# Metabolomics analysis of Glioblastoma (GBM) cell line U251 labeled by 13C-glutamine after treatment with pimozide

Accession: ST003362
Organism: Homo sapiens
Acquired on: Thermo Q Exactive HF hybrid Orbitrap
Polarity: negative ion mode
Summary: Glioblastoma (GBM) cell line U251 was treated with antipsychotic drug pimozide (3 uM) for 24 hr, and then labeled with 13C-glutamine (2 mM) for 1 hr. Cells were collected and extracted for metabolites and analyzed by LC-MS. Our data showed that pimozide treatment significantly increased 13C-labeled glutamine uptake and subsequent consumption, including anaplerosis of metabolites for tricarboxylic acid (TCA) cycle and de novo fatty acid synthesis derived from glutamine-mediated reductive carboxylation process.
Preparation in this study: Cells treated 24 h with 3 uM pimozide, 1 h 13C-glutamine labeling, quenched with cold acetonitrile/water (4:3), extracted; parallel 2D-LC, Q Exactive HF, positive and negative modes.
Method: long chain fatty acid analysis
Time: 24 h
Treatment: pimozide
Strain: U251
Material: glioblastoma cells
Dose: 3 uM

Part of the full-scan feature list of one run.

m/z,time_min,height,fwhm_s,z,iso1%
627.559,15.27,3.7e5,3,1,41
387.313,15.27,9.6e4,3,1,21
413.268,15.28,3.6e5,3,1,28
664.540,15.28,1.0e5,2,1,43
739.590,15.28,8.6e4,2,1,54
601.522,15.29,1.3e5,3,1,55
450.323,15.29,1.1e5,3,-,-
367.242,15.29,9.2e4,3,1,18
467.338,15.29,6.3e5,3,1,33
399.252,15.29,4.7e5,3,1,26
377.269,15.29,3.4e5,3,1,25
431.191,15.29,2.5e5,3,1,36
663.537,15.29,2.4e5,2,-,-
443.295,15.29,1.4e5,3,1,28
223.020,15.29,1.0e5,42,-,-
428.317,15.30,1.5e5,4,-,-
316.258,15.30,1.2e5,4,-,-
539.504,15.30,1.2e5,3,1,38
466.354,15.32,9.4e4,3,-,-
678.401,15.33,2.2e5,7,-,-
499.364,15.35,2.5e5,3,-,-
613.398,15.35,1.7e5,3,1,36
381.174,15.37,5.5e5,3,1,32
461.349,15.37,4.7e5,3,1,30
610.447,15.37,4.0e5,3,1,39
299.259,15.37,3.9e5,3,1,18
551.504,15.37,3.6e5,3,1,39
563.505,15.37,2.4e5,2,1,42
543.259,15.37,2.2e5,3,1,44
624.462,15.37,2.1e5,3,1,36
676.459,15.37,1.8e5,3,1,40
585.486,15.37,1.1e5,3,1,47
690.473,15.37,9.4e4,3,-,-
349.237,15.37,6.4e5,4,-,-
369.174,15.37,1.9e5,3,-,-
475.365,15.37,3.3e5,3,1,31
478.339,15.37,1.6e5,3,1,31
697.601,15.37,9.6e4,2,-,-
315.254,15.38,6.2e5,3,-,-
363.252,15.38,5.5e5,3,1,23
